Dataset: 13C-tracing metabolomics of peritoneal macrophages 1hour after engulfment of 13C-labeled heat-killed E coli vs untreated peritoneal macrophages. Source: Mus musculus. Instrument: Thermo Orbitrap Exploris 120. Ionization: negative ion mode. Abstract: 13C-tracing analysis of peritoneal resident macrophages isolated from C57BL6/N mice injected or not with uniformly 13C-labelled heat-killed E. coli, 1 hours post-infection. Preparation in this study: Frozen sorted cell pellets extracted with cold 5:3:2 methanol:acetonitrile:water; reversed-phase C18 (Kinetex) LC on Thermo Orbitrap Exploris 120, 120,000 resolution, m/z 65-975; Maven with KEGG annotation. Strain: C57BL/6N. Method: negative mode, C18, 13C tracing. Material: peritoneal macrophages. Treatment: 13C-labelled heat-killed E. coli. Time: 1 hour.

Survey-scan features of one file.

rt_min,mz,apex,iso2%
3.77,285.207,2.0e5,-
3.77,161.914,1.6e5,-
3.77,156.997,1.2e5,-
3.77,292.900,1.0e5,-
3.77,317.922,1.0e5,-
3.77,240.908,9.4e4,-
3.77,98.972,7.1e5,-
3.77,213.150,5.2e5,-
3.77,178.945,1.9e5,-
3.77,356.848,1.7e5,-
3.77,299.223,9.8e4,-
3.78,135.895,4.5e5,-
3.78,278.870,1.9e5,-
3.78,352.856,1.6e5,-
3.78,227.165,1.3e5,-
3.78,354.852,1.2e5,-
3.78,313.239,9.7e4,-
3.78,568.362,9.6e4,-
3.78,582.378,6.7e5,7
3.78,274.879,2.0e5,-
3.79,325.184,1.6e5,-
3.79,157.123,7.3e5,-
3.79,327.254,1.1e5,-
3.79,237.871,9.8e4,-
3.80,257.176,1.5e5,-
3.80,315.254,1.9e5,-
3.81,171.139,5.4e5,-
3.81,132.900,2.1e5,-
3.81,255.197,1.9e5,-
3.81,763.561,1.1e5,-
3.81,88.988,3.1e5,-
3.82,195.906,9.0e5,-
3.82,369.301,1.0e5,-
3.83,185.155,1.5e5,-
3.83,269.212,1.6e5,-
3.84,195.906,1.0e6,-
3.84,272.883,7.5e5,-
3.84,176.895,1.0e5,-
3.85,78.959,1.5e5,-
3.86,192.911,3.4e5,-
3.86,273.883,1.5e5,-
3.86,106.041,1.3e5,-
3.87,199.170,2.0e5,-
3.87,117.929,8.8e5,-
3.88,216.854,8.4e5,-
3.90,96.970,7.5e5,-
3.91,114.934,3.9e5,-
3.92,214.859,1.6e5,-
3.92,137.892,1.8e5,-
3.93,196.895,3.2e5,-
3.93,78.959,1.4e5,-
3.93,236.887,1.1e5,-
3.93,155.002,4.3e5,-
3.93,217.854,3.2e5,-
3.94,117.929,8.1e5,-
3.94,114.934,3.8e5,-
3.94,294.831,8.7e5,-
3.94,296.820,9.4e4,-
3.95,218.844,4.2e5,-
3.95,292.837,9.6e4,20
3.96,117.929,7.9e5,-
3.98,155.002,3.8e5,-
3.98,219.851,2.0e5,-
3.98,340.796,9.8e4,-
4.00,78.919,6.9e5,-
4.00,96.970,6.6e5,-
4.00,256.846,3.0e5,-
4.00,114.934,3.4e5,-
4.01,156.921,1.2e5,-
4.03,117.929,7.1e5,-
4.03,173.046,2.4e5,-
4.04,114.934,3.0e5,-
4.05,155.002,3.4e5,-
4.05,220.914,1.4e5,-
4.06,126.965,6.8e5,-
4.07,286.974,1.4e5,-
4.08,352.945,1.1e5,-
4.09,195.906,6.4e5,-
4.09,127.001,4.1e5,-
4.09,99.006,3.9e5,-
4.09,270.942,1.3e5,-
4.10,246.981,2.1e5,-
4.10,117.929,5.3e5,-
4.11,192.911,2.1e5,-
4.13,117.929,5.4e5,-
4.14,195.906,6.1e5,-
4.15,126.965,6.6e5,-
4.16,117.929,5.1e5,-
4.16,96.970,4.5e5,-
4.16,155.002,3.1e5,-
4.17,83.025,6.3e5,-
4.18,195.906,6.0e5,-
4.18,126.965,6.5e5,-
4.19,114.934,2.4e5,-
4.22,114.934,2.3e5,-
4.22,80.917,6.8e5,-
4.23,195.906,5.8e5,-
4.24,83.025,6.8e5,-
4.24,114.934,2.1e5,-
4.24,106.041,2.2e5,-
4.25,155.002,3.2e5,-
4.26,126.965,6.8e5,-
4.27,173.046,1.9e5,-
4.27,117.929,4.6e5,-
4.27,68.014,1.9e5,-
4.28,126.965,6.5e5,-
4.28,195.906,5.4e5,-
4.29,83.025,7.4e5,-
4.29,109.041,1.5e5,-
4.30,114.934,2.1e5,-
4.31,134.895,4.6e5,-
4.31,83.025,6.7e5,-
4.31,126.965,6.7e5,-
4.32,195.906,5.0e5,-
4.32,155.002,3.1e5,-
4.34,80.917,6.9e5,-
4.34,127.001,3.1e5,-
4.34,78.919,6.7e5,-
4.35,114.934,2.0e5,-
4.37,126.965,6.5e5,-
4.38,114.934,1.8e5,-
4.38,83.025,6.3e5,-
4.39,98.025,1.4e5,-
4.40,126.965,6.5e5,-
4.40,134.895,3.4e5,-
4.40,83.025,6.2e5,-
4.40,98.025,1.7e5,-
4.41,93.021,1.4e5,-
4.42,126.965,6.9e5,-
4.43,74.025,1.1e5,-
4.45,134.895,3.2e5,-
4.46,68.014,2.0e5,-
4.46,97.041,1.3e5,-
4.46,155.002,2.5e5,-
4.49,195.906,4.5e5,-
4.49,173.046,2.0e5,-
4.49,126.965,6.6e5,-
4.49,114.934,2.0e5,-
4.50,134.895,3.8e5,-
4.51,155.002,2.5e5,-
4.51,98.025,1.5e5,-
4.51,83.025,6.8e5,-
4.51,68.014,2.0e5,-
4.52,127.001,2.8e5,-
4.54,114.934,1.9e5,-
4.56,83.025,6.8e5,-
4.56,155.002,2.5e5,-
4.56,68.014,2.4e5,-
4.56,98.025,1.8e5,-
4.56,101.024,1.7e5,-
4.56,127.001,3.0e5,-
4.57,134.895,4.1e5,-
4.58,83.025,5.9e5,-
4.58,166.994,1.3e5,-
4.59,126.965,6.4e5,-
4.59,114.934,1.8e5,-
4.61,195.906,3.6e5,-
4.62,101.024,1.7e5,-
4.63,155.002,2.2e5,-
4.64,83.025,6.1e5,-
4.65,114.934,1.7e5,-
4.66,155.002,2.4e5,-
4.66,121.030,9.6e4,-
4.67,80.917,6.7e5,-
4.68,93.021,1.3e5,-
4.70,173.046,1.9e5,-
4.70,103.040,3.0e5,-
4.70,121.030,9.6e4,-
4.72,195.906,3.3e5,-
4.72,101.024,1.7e5,-
4.72,83.025,5.0e5,-
4.73,80.917,6.9e5,-
4.73,98.025,1.6e5,-
4.76,155.002,2.3e5,-
4.77,114.934,1.7e5,-
4.77,74.025,1.3e5,-
4.77,155.002,2.3e5,-
4.78,75.009,1.7e5,-
4.79,83.025,5.6e5,-
4.79,68.014,1.8e5,-
4.79,98.025,1.5e5,-
4.80,126.965,6.5e5,-
4.81,173.046,1.9e5,-
4.81,98.025,1.7e5,-
4.83,83.025,5.4e5,-
4.83,101.024,1.6e5,-
4.84,117.929,3.6e5,-
4.85,93.021,1.4e5,-
4.86,114.934,1.6e5,-
4.87,103.040,3.2e5,-
4.87,101.024,1.7e5,-
4.90,99.006,2.0e5,-
4.91,134.895,3.6e5,-
4.92,126.965,6.1e5,-
4.92,103.040,3.3e5,-
4.94,101.024,1.9e5,-
4.95,173.046,1.7e5,-
4.96,68.014,1.6e5,-
4.98,101.024,1.6e5,-
